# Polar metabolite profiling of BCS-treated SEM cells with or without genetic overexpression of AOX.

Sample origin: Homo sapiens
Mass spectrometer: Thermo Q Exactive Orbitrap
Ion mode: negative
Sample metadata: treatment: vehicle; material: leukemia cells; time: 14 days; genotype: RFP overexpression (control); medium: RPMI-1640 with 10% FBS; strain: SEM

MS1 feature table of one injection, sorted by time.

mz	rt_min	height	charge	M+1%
112.987	4.55	1.7e6	-	-
200.013	4.55	1.6e6	-	-
206.990	4.55	1.4e6	-	-
108.003	4.55	1.2e6	-	-
246.985	4.55	1.2e6	-	-
247.977	4.57	1.1e6	-	-
259.963	4.60	1.3e6	-	-
273.961	4.62	7.2e5	-	-
255.233	4.65	1.3e6	-	-
305.978	4.67	1.5e6	-	-
167.988	4.67	1.3e6	-	-
142.963	4.67	1.1e6	-	-
394.740	4.70	1.1e6	-	-
214.995	4.72	1.4e6	-	-
138.942	4.72	9.7e5	-	-
246.985	4.75	7.1e5	-	-
307.127	4.77	1.1e6	-	-
88.106	4.79	1.6e6	-	-
151.993	4.79	1.2e6	-	-
258.099	4.81	1.5e6	-	-
170.991	4.82	1.2e6	-	-
243.986	4.84	1.6e6	-	-
198.986	4.84	1.1e6	-	-
275.013	4.84	1.1e6	-	-
76.748	4.84	8.2e5	-	-
153.988	4.87	1.5e6	-	-
212.017	4.87	1.4e6	-	-
197.977	4.87	1.4e6	-	-
188.984	4.89	1.5e6	-	-
352.981	4.89	1.5e6	-	-
233.976	4.89	1.4e6	-	-
259.948	4.91	5.7e5	-	-
80.980	4.92	1.1e6	-	-
246.985	4.92	9.6e5	-	-
263.973	4.92	8.4e5	-	-
243.984	4.94	1.4e6	-	-
168.045	4.94	1.2e6	-	-
399.959	4.94	7.6e5	-	-
189.979	4.97	9.1e5	-	-
98.993	4.99	7.7e5	-	-
200.013	5.04	1.7e6	-	-
212.017	5.04	1.4e6	-	-
151.994	5.06	1.2e6	-	-
108.003	5.09	1.1e6	-	-
353.974	5.11	1.0e6	-	-
229.998	5.11	9.2e5	-	-
168.045	5.14	1.5e6	-	-
214.995	5.14	1.4e6	-	-
174.099	5.16	1.4e6	-	-
139.029	5.18	8.8e5	-	-
350.953	5.20	8.1e5	-	-
235.977	5.21	1.6e6	-	-
215.987	5.23	1.5e6	-	-
306.842	5.23	9.7e5	-	-
88.218	5.23	8.8e5	-	-
112.987	5.26	1.4e6	-	-
275.013	5.26	8.5e5	-	-
151.993	5.28	1.4e6	-	-
188.984	5.31	1.3e6	-	-
258.026	5.33	1.2e6	-	-
273.961	5.33	7.5e5	-	-
154.996	5.33	1.5e6	-	-
246.985	5.33	8.9e5	-	-
189.979	5.38	1.1e6	-	-
138.943	5.38	1.0e6	-	-
138.968	5.40	1.6e6	-	-
168.045	5.40	1.3e6	-	-
171.996	5.40	1.0e6	-	-
243.989	5.43	1.0e6	-	-
151.993	5.45	1.5e6	-	-
88.218	5.45	1.0e6	-	-
169.994	5.48	1.6e6	-	-
395.189	5.48	1.4e6	-	-
352.981	5.50	1.6e6	-	-
206.990	5.50	1.5e6	-	-
207.982	5.50	1.4e6	-	-
78.905	5.50	1.4e6	-	-
273.961	5.54	7.6e5	-	-
173.006	5.55	1.3e6	-	-
170.991	5.55	1.2e6	-	-
353.974	5.60	1.2e6	-	-
184.961	5.60	1.2e6	-	-
307.128	5.60	1.2e6	-	-
228.996	5.65	1.5e6	-	-
243.989	5.69	9.4e5	-	-
108.003	5.70	1.2e6	-	-
120.999	5.75	1.5e6	-	-
182.999	5.77	1.6e6	-	-
594.977	5.77	1.5e6	-	-
182.995	5.77	8.6e5	-	-
126.986	5.77	8.5e5	-	-
416.946	5.77	7.1e5	-	-
246.023	5.77	6.9e5	-	-
122.025	5.79	8.2e5	-	-
378.970	5.79	4.0e5	-	-
379.978	5.81	1.3e6	-	-
595.987	5.81	3.5e5	-	-
586.992	5.82	1.6e6	-	-
286.919	5.82	5.9e5	-	-
144.030	5.82	4.0e5	-	-
151.994	5.82	2.6e5	-	-
150.002	5.82	2.5e5	-	-
156.996	5.82	2.1e5	-	-
321.000	5.82	2.1e5	-	-
246.005	5.82	1.1e5	-	-
273.999	5.84	9.6e5	-	-
75.009	5.84	8.0e5	-	-
395.172	5.84	6.3e5	-	-
256.236	5.84	4.4e5	-	-
183.987	5.84	4.1e5	-	-
166.054	5.84	3.7e5	-	-
152.985	5.84	3.3e5	-	-
325.184	5.84	2.9e5	-	-
258.092	5.84	2.6e5	-	-
94.996	5.84	2.4e5	-	-
257.866	5.84	1.6e5	-	-
368.010	5.86	3.1e5	-	-
394.772	5.86	2.1e5	-	-
257.877	5.86	6.7e4	-	-
165.997	5.87	4.8e5	-	-
293.175	5.87	4.8e5	-	-
625.951	5.87	3.8e5	-	-
137.036	5.87	2.7e5	-	-
76.970	5.87	2.6e5	-	-
156.001	5.87	2.5e5	-	-
153.947	5.87	1.6e5	-	-
283.264	5.89	1.2e6	1	24
288.917	5.89	3.0e5	-	-
135.030	5.89	1.5e6	-	-
587.994	5.89	4.3e5	1	40
87.045	5.89	3.7e5	-	-
153.992	5.89	3.7e5	-	-
161.036	5.89	2.3e5	-	-
776.962	5.89	1.9e5	-	-
222.982	5.89	1.4e5	-	-
114.019	5.89	1.3e5	-	-
399.960	5.89	8.6e4	-	-
117.019	5.92	5.7e5	-	-
169.000	5.92	3.1e5	-	-
281.248	5.92	2.1e5	-	-
369.004	5.92	1.7e5	-	-
297.153	5.92	1.2e5	-	-
291.007	5.92	1.2e5	-	-
472.944	5.92	7.9e4	-	-
110.025	5.94	2.6e5	-	-
584.976	5.94	2.4e5	-	-
395.035	5.96	5.0e5	-	-
229.977	5.97	3.2e5	-	-
113.991	5.97	2.3e5	-	-
196.040	5.97	1.6e5	-	-
258.089	5.97	1.2e5	-	-
287.005	5.97	1.1e5	-	-
263.041	5.97	1.1e5	-	-
309.171	5.97	8.4e4	-	-
83.014	5.99	9.2e5	-	-
115.003	5.99	4.3e5	-	-
426.937	5.99	3.4e5	1	23
182.009	5.99	3.3e5	-	-
212.002	5.99	2.3e5	-	-
219.015	5.99	2.2e5	-	-
205.035	5.99	1.7e5	-	-
371.066	5.99	1.3e5	-	-
241.217	5.99	1.2e5	-	-
403.993	5.99	8.9e4	-	-
269.249	5.99	8.6e4	-	-
298.046	5.99	8.3e4	-	-
220.007	5.99	7.6e4	-	-
87.009	6.02	9.6e5	-	-
348.029	6.02	4.2e5	-	-
208.986	6.02	3.5e5	-	-
311.169	6.02	2.7e5	-	-
418.043	6.02	2.1e5	-	-
214.009	6.02	2.0e5	-	-
198.986	6.02	1.8e5	-	-
394.748	6.02	1.7e5	-	-
135.971	6.02	1.4e5	-	-
146.017	6.02	1.3e5	-	-
95.014	6.02	1.2e5	-	-
231.012	6.02	1.1e5	-	-
294.179	6.02	1.0e5	-	-
469.009	6.02	1.0e5	-	-
390.036	6.03	1.6e6	-	-
480.071	6.03	8.8e4	-	-
394.992	6.04	1.2e6	-	-
260.980	6.04	7.2e5	-	-
373.022	6.04	4.4e5	1	15
151.981	6.04	4.3e5	-	-
427.054	6.04	2.9e5	-	-
88.004	6.04	2.5e5	-	-
230.981	6.04	2.4e5	-	-
151.040	6.04	2.1e5	-	-
339.200	6.04	2.0e5	-	-
407.028	6.04	1.7e5	-	-
425.003	6.04	1.7e5	-	-
415.009	6.04	1.6e5	-	-
395.050	6.04	1.6e5	-	-
814.919	6.04	1.5e5	-	-
423.059	6.04	1.4e5	-	-
201.992	6.04	1.4e5	-	-
96.970	6.04	1.4e5	-	-
